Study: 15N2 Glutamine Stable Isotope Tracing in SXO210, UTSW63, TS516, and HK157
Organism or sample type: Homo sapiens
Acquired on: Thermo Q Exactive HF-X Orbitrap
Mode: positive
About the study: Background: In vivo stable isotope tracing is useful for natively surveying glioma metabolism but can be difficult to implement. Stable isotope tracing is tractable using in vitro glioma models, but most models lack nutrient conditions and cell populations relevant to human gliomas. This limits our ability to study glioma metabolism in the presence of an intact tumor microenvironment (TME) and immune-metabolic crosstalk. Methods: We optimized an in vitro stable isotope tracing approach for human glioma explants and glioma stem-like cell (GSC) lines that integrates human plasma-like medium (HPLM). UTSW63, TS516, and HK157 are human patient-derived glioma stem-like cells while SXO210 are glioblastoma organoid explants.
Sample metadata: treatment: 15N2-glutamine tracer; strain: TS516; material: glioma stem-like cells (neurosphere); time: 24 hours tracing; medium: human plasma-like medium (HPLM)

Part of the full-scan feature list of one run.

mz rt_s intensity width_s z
84.058 471 4.0e4 10 -
125.107 471 2.7e4 8 -
362.081 472 3.1e5 7 -
361.084 472 3.0e5 7 -
378.055 472 3.0e5 7 -
686.095 472 2.9e5 9 1
363.078 472 2.9e5 7 -
153.041 472 2.7e5 5 -
377.058 472 2.6e5 7 -
379.052 472 2.5e5 7 -
206.124 472 2.0e5 8 -
702.070 472 1.7e5 7 -
222.987 472 1.3e5 7 -
395.026 472 1.2e5 6 -
602.004 472 1.0e5 7 -
394.029 472 9.8e4 8 -
548.100 472 9.7e4 5 -
393.031 472 9.7e4 6 -
376.061 472 9.2e4 7 -
371.013 472 8.0e4 5 -
546.106 472 7.9e4 5 -
266.966 472 7.8e4 8 -
724.051 472 7.6e4 7 -
341.096 472 7.2e4 5 -
250.992 472 7.0e4 8 -
369.120 472 6.4e4 31 -
152.031 472 5.9e4 5 -
436.014 472 5.6e4 6 -
549.097 472 5.5e4 5 -
102.127 472 5.4e4 14 -
206.066 472 5.0e4 21 -
262.110 472 4.3e4 17 -
768.088 472 3.3e4 7 -
72.044 472 2.6e4 8 -
131.075 473 1.4e5 8 -
85.047 473 1.3e5 6 -
531.128 473 1.0e5 6 -
211.006 473 8.5e4 7 -
532.125 473 7.8e4 6 -
227.047 473 7.1e4 8 -
225.053 473 5.4e4 8 -
435.016 473 5.2e4 7 -
268.963 473 3.7e4 8 -
428.035 474 7.2e4 8 -
186.123 474 6.1e4 16 -
87.044 475 1.2e5 7 -
132.101 475 3.8e4 7 -
88.112 475 3.0e4 10 -
105.067 476 1.2e5 7 -
177.134 476 5.0e4 14 -
87.057 476 4.6e4 8 -
112.895 477 3.0e5 8 -
86.060 477 1.6e5 20 -
338.883 477 5.3e4 10 -
114.894 477 3.8e4 5 -
222.000 477 3.5e4 14 -
97.076 477 2.7e4 8 -
534.873 477 2.4e4 5 -
392.870 477 2.4e4 7 -
73.076 477 2.2e4 7 -
144.927 479 1.3e5 12 -
304.898 479 7.3e4 9 -
320.872 479 6.9e4 9 -
116.034 479 6.9e4 6 -
208.972 479 6.1e4 7 -
322.909 479 6.1e4 9 -
473.118 479 5.1e4 8 -
260.906 479 4.6e4 7 -
396.841 479 4.1e4 8 -
250.957 479 4.0e4 5 -
114.055 479 2.8e4 8 -
294.876 479 2.2e4 6 -
134.057 480 2.0e5 7 -
87.055 480 1.2e5 9 -
128.953 480 1.1e5 8 -
178.021 480 7.1e4 7 -
227.063 480 5.2e4 9 -
398.849 480 5.0e4 7 -
518.898 480 4.9e4 8 -
382.875 480 3.7e4 6 -
380.867 480 3.5e4 6 -
353.025 480 3.2e4 7 -
156.039 480 3.1e4 7 -
278.902 480 2.5e4 6 -
105.042 480 2.4e4 9 -
378.831 480 2.4e4 6 -
303.902 480 2.2e4 7 -
160.901 481 6.9e4 10 -
94.929 481 5.3e4 10 -
199.038 481 4.1e4 9 -
190.107 481 3.7e4 9 -
194.996 481 3.3e4 8 -
171.016 481 3.1e4 6 -
120.003 482 1.1e5 6 -
77.036 482 1.1e5 7 -
205.081 482 4.8e4 10 -
290.110 482 4.4e4 6 -
301.968 483 7.0e4 3 -
135.977 483 3.5e4 5 -
244.010 485 1.1e5 14 -
264.013 485 1.0e5 10 -
208.169 485 7.1e4 28 -
228.036 486 2.2e5 9 -
366.023 486 1.2e5 10 -
411.101 486 9.7e4 8 -
405.093 487 3.1e5 7 -
137.058 487 2.0e5 7 -
575.098 487 1.9e5 8 -
300.005 487 1.6e5 13 -
223.063 487 1.5e5 12 -
557.101 487 1.3e5 9 -
340.027 487 9.1e4 14 -
268.131 487 7.8e4 9 -
77.638 487 7.3e4 6 -
666.129 488 3.0e5 9 1
395.160 488 3.0e5 6 -
529.111 488 2.4e5 6 -
198.088 488 2.1e5 8 -
284.031 488 2.0e5 11 -
387.022 488 1.6e5 7 -
181.028 488 1.6e5 17 -
300.859 488 1.2e5 5 -
688.112 488 1.1e5 8 -
561.102 488 9.2e4 6 -
393.030 488 8.7e4 13 -
187.126 488 8.3e4 8 -
213.098 489 2.9e5 8 -
269.127 489 2.1e5 14 -
162.021 489 2.1e5 8 -
263.049 489 2.0e5 7 -
426.046 489 1.8e5 7 -
551.093 489 1.8e5 7 -
107.047 489 1.7e5 8 -
291.063 489 1.7e5 8 -
146.981 489 1.5e5 9 -
491.155 489 1.5e5 5 -
74.097 489 9.1e4 13 -
394.103 489 8.0e4 9 -
257.136 489 7.7e4 10 -
77.582 489 7.5e4 15 -
88.021 489 7.0e4 8 -
89.484 489 6.4e4 11 -
233.058 490 2.5e5 9 -
88.039 490 2.3e5 7 -
184.093 490 2.3e5 9 -
408.006 490 2.0e5 14 -
392.032 490 1.9e5 16 -
591.101 490 1.7e5 6 -
100.021 490 1.5e5 9 -
369.024 490 1.1e5 15 -
77.021 490 9.4e4 6 -
142.032 490 9.1e4 8 -
591.073 490 8.8e4 8 -
238.044 491 2.0e5 10 -
349.040 491 1.9e5 9 -
353.051 491 1.9e5 14 -
315.079 491 1.2e5 10 -
136.021 491 1.2e5 18 -
214.090 491 1.1e5 18 -
76.021 491 4.9e4 8 -
199.180 493 1.1e5 16 -
95.085 493 7.7e4 14 -
104.109 494 2.9e5 8 -
235.150 494 2.8e5 7 -
85.028 494 1.5e5 13 -
177.099 494 6.3e4 7 -
115.086 494 4.8e4 12 -
430.087 495 2.0e5 15 -
114.055 495 1.1e5 8 -
405.983 495 1.1e5 15 -
382.043 495 7.8e4 21 -
215.003 495 7.7e4 7 -
154.017 495 7.4e4 9 -
153.063 495 7.3e4 7 -
104.104 495 6.9e4 10 -
72.081 495 4.6e4 15 -
187.013 496 2.3e5 5 -
390.009 496 2.2e5 10 -
375.089 496 1.3e5 7 -
226.037 496 9.7e4 8 -
220.066 496 9.3e4 6 -
77.627 496 6.9e4 17 -
96.044 496 6.5e4 7 -
208.994 497 3.2e5 7 -
141.113 497 3.0e5 102 -
224.844 497 2.6e5 12 -
171.039 497 2.3e5 6 -
361.058 497 2.2e5 6 -
400.010 497 2.1e5 6 -
362.055 497 2.0e5 7 -
366.108 497 1.8e5 5 -
245.112 497 1.4e5 8 -
170.128 497 1.4e5 8 -
171.076 497 1.2e5 8 -
384.037 497 1.1e5 6 -
82.065 497 8.6e4 7 -
74.060 497 7.7e4 13 -
415.985 497 6.0e4 6 -
269.017 498 3.0e5 15 -
231.062 498 2.4e5 9 -
